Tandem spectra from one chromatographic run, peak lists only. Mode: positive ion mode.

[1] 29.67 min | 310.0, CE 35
strong (>30%): 309.7
weak (<5%): 291.9 267.7

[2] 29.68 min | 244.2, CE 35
strong (>30%): 243.8 225.9
weak (<5%): 226.8

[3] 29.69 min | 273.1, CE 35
strong (>30%): 272.8

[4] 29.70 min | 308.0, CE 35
strong (>30%): 307.7
weak (<5%): 289.8 265.7

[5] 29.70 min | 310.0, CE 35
strong (>30%): 309.7
weak (<5%): 291.8 267.6

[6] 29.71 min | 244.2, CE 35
strong (>30%): 243.8 225.9
weak (<5%): 226.9

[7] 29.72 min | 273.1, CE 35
strong (>30%): 272.8

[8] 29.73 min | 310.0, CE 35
strong (>30%): 309.7
weak (<5%): 292.8 291.8 281.8 274.7 274.1 268.8 267.6 263.7 252.0 246.9

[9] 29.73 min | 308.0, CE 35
strong (>30%): 307.7
weak (<5%): 305.1 294.0 290.8 289.9 288.0 279.8 272.7 266.8 265.6 239.8

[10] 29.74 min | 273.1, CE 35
strong (>30%): 256.8 255.7
medium (5-30%): 238.7 237.8 232.6 229.8 225.8 196.7
weak (<5%): 253.6 246.0 228.9 227.1 210.9 198.7 179.0 169.7 125.7

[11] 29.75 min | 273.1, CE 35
strong (>30%): 272.8

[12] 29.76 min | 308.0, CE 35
strong (>30%): 307.7
weak (<5%): 265.7

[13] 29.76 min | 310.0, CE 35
strong (>30%): 309.7
weak (<5%): 267.7

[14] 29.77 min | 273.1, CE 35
strong (>30%): 256.7 255.9
medium (5-30%): 238.7 237.7 232.8 227.7 225.8
weak (<5%): 265.3 228.7 210.8 198.5 169.7

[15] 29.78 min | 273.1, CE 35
strong (>30%): 272.8

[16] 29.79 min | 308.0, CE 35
strong (>30%): 307.7
weak (<5%): 289.7 265.7

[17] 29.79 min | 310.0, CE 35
strong (>30%): 309.7
weak (<5%): 292.7 291.9 281.8 274.9 268.8 267.7 263.8 241.9

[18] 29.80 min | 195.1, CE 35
strong (>30%): 194.7
weak (<5%): 185.9 176.8 166.9 150.9 149.0 134.9 132.9 96.9

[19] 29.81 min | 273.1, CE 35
strong (>30%): 272.8

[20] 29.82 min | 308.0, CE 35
strong (>30%): 307.7
weak (<5%): 265.7

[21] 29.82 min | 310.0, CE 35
strong (>30%): 309.7
weak (<5%): 267.7

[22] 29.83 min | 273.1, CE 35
strong (>30%): 256.8 255.7
medium (5-30%): 238.6 237.8 232.7 227.8 225.6
weak (<5%): 265.4 258.5 253.8 245.8 243.9 242.0 228.8 226.7 211.0 198.8 196.9 155.7

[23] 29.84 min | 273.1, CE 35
strong (>30%): 272.8

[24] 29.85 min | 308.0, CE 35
strong (>30%): 307.6
weak (<5%): 299.3 290.8 289.8 272.8 272.1 265.6 244.8 244.0 209.9 160.9

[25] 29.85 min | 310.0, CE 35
strong (>30%): 309.7
weak (<5%): 292.0 267.7

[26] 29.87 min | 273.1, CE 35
strong (>30%): 272.8

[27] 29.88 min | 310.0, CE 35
strong (>30%): 309.7
weak (<5%): 267.7

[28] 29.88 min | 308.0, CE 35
strong (>30%): 307.7
weak (<5%): 265.7

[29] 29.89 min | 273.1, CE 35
strong (>30%): 256.7 255.8
medium (5-30%): 237.7 225.8
weak (<5%): 265.2 260.3 253.8 238.8 232.8 228.8 228.0 227.1 209.9 196.8 172.8 170.6 87.9

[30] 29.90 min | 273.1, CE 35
strong (>30%): 272.8

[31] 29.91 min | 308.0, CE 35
strong (>30%): 307.7
weak (<5%): 289.8 265.7

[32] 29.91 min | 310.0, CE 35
strong (>30%): 309.7
weak (<5%): 291.9 267.7

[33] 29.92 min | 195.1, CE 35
strong (>30%): 194.8
weak (<5%): 153.9 152.9 151.0 149.0 94.9

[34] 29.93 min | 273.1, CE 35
strong (>30%): 272.8

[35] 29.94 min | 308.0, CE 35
strong (>30%): 307.7
weak (<5%): 265.7

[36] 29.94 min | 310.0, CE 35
strong (>30%): 309.7
weak (<5%): 291.7 267.7

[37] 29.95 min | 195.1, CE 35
strong (>30%): 194.8

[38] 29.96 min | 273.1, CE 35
strong (>30%): 272.8

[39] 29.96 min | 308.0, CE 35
strong (>30%): 307.7
weak (<5%): 265.7

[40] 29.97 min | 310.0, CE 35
strong (>30%): 309.7
weak (<5%): 267.7

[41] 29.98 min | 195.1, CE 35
strong (>30%): 194.8

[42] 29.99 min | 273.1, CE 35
strong (>30%): 272.8

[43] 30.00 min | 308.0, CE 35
strong (>30%): 307.7
weak (<5%): 265.6

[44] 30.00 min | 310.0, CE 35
strong (>30%): 309.7
weak (<5%): 281.9 267.7

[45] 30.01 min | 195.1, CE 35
strong (>30%): 194.7
weak (<5%): 176.8 174.9 166.1 138.9 136.8 109.0 106.9 96.9

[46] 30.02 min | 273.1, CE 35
strong (>30%): 272.8

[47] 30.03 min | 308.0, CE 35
strong (>30%): 307.7
weak (<5%): 265.6

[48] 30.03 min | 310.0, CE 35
strong (>30%): 309.6
weak (<5%): 293.0 292.0 291.0 281.7 273.9 268.8 267.7 264.0 250.9 249.9 222.1

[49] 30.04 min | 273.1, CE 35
strong (>30%): 256.8 255.8
medium (5-30%): 238.9 237.9 232.7 225.9
weak (<5%): 265.0 250.9 231.8 230.0 229.0 227.5 210.7 199.9 156.8 141.8 136.7

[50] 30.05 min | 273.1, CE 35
strong (>30%): 272.8

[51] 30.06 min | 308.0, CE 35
strong (>30%): 307.7
weak (<5%): 265.7

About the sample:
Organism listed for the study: Solanum lycopersicum
Acquired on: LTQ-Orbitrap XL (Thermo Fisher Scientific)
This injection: organism: Solanum lycopersicum; ecotype: Micro-Tom; tissue: fruit; dev stage: stage 3 fruit; cultivar: Micro-Tom
Study: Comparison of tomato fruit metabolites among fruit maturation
